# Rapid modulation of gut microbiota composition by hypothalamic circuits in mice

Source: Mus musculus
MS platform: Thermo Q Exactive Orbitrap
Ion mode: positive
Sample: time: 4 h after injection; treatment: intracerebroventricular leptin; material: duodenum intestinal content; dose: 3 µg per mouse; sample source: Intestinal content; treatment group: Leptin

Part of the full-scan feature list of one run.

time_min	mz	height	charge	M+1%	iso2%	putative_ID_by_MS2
3.24	102.0660	2.1e7	1	9	1
3.24	276.2683	2.5e6	-	-	-	C19H34N+
3.29	61.0384	3.0e6	-	-	-
3.35	61.0399	4.2e8	1	1	-
3.35	121.0719	6.0e7	-	-	-
3.35	62.0368	3.9e6	-	-	-
3.40	61.0399	1.6e8	1	4	1
3.40	238.0990	7.9e6	1	13	30	Ketamine, C13H16ClNO [M+H]+
3.40	170.1174	1.9e6	1	9	-	C9H16NO2+
3.40	144.9820	1.7e6	-	-	-
3.45	81.0447	1.2e7	-	-	-	C4H5N2+
3.51	284.3308	1.6e7	1	21	-	C19H42N+
3.51	130.1590	1.7e6	-	-	-
3.62	325.2270	9.5e6	1	23	-	Denatonium, C21H29N2O [M]+
3.62	242.2839	7.5e6	1	17	-	C16H36N+
3.62	228.2683	5.7e6	1	15	-
3.62	130.0862	1.6e6	-	-	-	C6H12NO2+
3.62	342.3361	1.5e6	-	-	-
3.67	83.0603	7.1e7	1	5	-
3.67	214.2527	1.7e7	1	15	-
3.67	95.0603	6.8e6	-	-	-	C5H7N2+
3.67	144.9821	3.0e6	1	4	44
3.73	148.0426	1.5e7	1	6	4	C5H10NO2S+
3.73	133.0607	1.7e6	-	-	-
3.73	152.0496	1.6e6	-	-	-
3.78	414.3724	1.8e6	1	29	-
3.78	428.3882	1.6e6	1	33	-	C29H50NO+
3.84	221.1105	3.0e6	1	12	-	Xylazine, C12H16N2S [M+H]+
3.84	200.2371	1.7e6	-	-	-	C13H30N+
3.89	517.3305	1.3e7	1	29	3
3.89	130.1590	1.3e7	1	9	-
3.89	500.3036	3.7e6	1	28	3
3.89	182.1903	3.0e6	1	11	-	C12H24N+
3.89	430.4039	2.5e6	1	30	-	C29H52NO+
4.00	238.0991	4.6e6	1	14	31	Ketamine, C13H16ClNO [M+H]+
4.00	175.1263	2.3e6	-	-	-	C8H19N2S+
4.06	83.0603	6.3e7	-	-	-
4.17	531.3099	1.1e7	1	28	3	C26H47N2O7S+
4.17	190.1589	5.0e6	1	14	-	C13H20N+
4.38	268.1038	7.7e7	1	10	1	Adenosine, C10H13N5O4 [M+H]+
4.38	144.9820	2.3e6	-	-	-
4.44	83.0603	8.3e7	1	5	-
4.44	81.0448	1.5e7	-	-	-	C4H5N2+
4.44	137.0446	8.9e6	-	-	-
4.49	137.0396	2.1e6	-	-	-
4.49	404.1418	2.0e6	1	16	-
4.55	137.0458	4.1e8	1	6	-
4.55	273.0838	2.9e7	1	9	1	C10H9N8O2+
4.55	138.0428	5.7e6	1	5	-
4.55	178.1337	2.8e6	1	8	-
4.60	137.0512	2.4e6	-	-	-
4.60	61.0399	2.2e6	-	-	-
4.60	137.0501	1.6e6	-	-	-
4.71	272.0999	2.7e6	1	9	-
4.76	83.0603	7.4e7	-	-	-
4.76	136.0618	2.2e7	1	5	-
4.82	189.0869	4.4e6	1	7	-
4.82	144.9821	2.7e6	-	-	-
4.82	130.0862	2.0e6	-	-	-	C6H12NO2+
4.82	130.1590	1.9e6	1	8	-
4.87	148.0426	5.9e6	-	-	-	C5H10NO2S+
4.98	377.1451	2.8e6	1	17	-	Riboflavin, C17H20N4O6 [M+H]+
4.98	180.1018	1.5e6	1	11	-	C10H14NO2+
5.09	448.3417	1.1e7	1	29	-	CAR 20:4, C27H45NO4 [M+H]+
5.09	454.3887	6.0e6	1	28	-	C27H52NO4+
5.09	456.4047	2.4e6	1	28	-
5.15	153.0406	2.2e7	1	5	-	C5H5N4O2+
5.15	452.3730	4.3e6	1	29	-	C27H50NO4+
5.15	194.0672	2.6e6	1	7	-
5.20	426.3574	5.2e7	1	27	-	C25H48NO4+
5.20	428.3731	2.5e7	1	28	4
5.20	414.3573	4.0e6	1	25	-	CAR 17:0, C24H47NO4 [M+H]+
5.26	400.3418	1.1e8	1	25	4	C23H46NO4+
5.26	424.3417	5.2e7	1	28	-	C25H46NO4+
5.26	398.3262	2.0e7	1	25	-	CAR 16:1, C23H43NO4 [M+H]+
5.26	81.0448	1.4e7	-	-	-	C4H5N2+
5.26	422.3260	5.3e6	1	27	-	C25H44NO4+
5.31	370.2948	1.8e7	1	22	-	CAR 14:1, C21H39NO4 [M+H]+
5.31	386.3261	1.6e7	1	22	3	CAR 15:0, C22H43NO4 [M+H]+
5.31	396.3105	1.1e7	1	24	-	C23H42NO4+
5.31	382.2948	1.0e7	1	22	-	C22H40NO4+
5.31	394.2948	3.5e6	1	25	-	C23H40NO4+
5.31	286.3101	2.0e6	1	20	-
5.37	372.3104	3.3e7	1	23	3	CAR 14:0, C21H41NO4 [M+H]+
5.37	368.2792	7.9e6	1	22	-	CAR 14:2, C21H37NO4 [M+H]+
5.42	83.0603	9.5e7	-	-	-
5.42	358.2947	1.7e6	1	19	-	CAR 13:0, C20H39NO4 [M+H]+
5.47	344.2791	6.5e6	1	21	2
5.47	342.2634	2.9e6	1	18	-	CAR 12:1, C19H35NO4 [M+H]+
5.47	180.1017	1.9e6	1	10	-
5.58	81.0448	1.4e7	-	-	-
5.58	182.1539	7.5e6	1	11	-	C11H20NO+
5.63	533.3254	2.8e7	-	-	-
5.63	146.1175	2.5e7	1	0	-	C7H16NO2+
5.63	147.1208	1.8e6	1	6	-
5.74	258.2061	2.8e6	-	-	-	C14H28NO3+
5.74	102.1277	1.8e6	1	7	-
5.85	83.0604	8.7e7	-	-	-
5.85	534.3286	8.6e6	-	-	-
5.85	516.2987	4.0e6	1	28	3
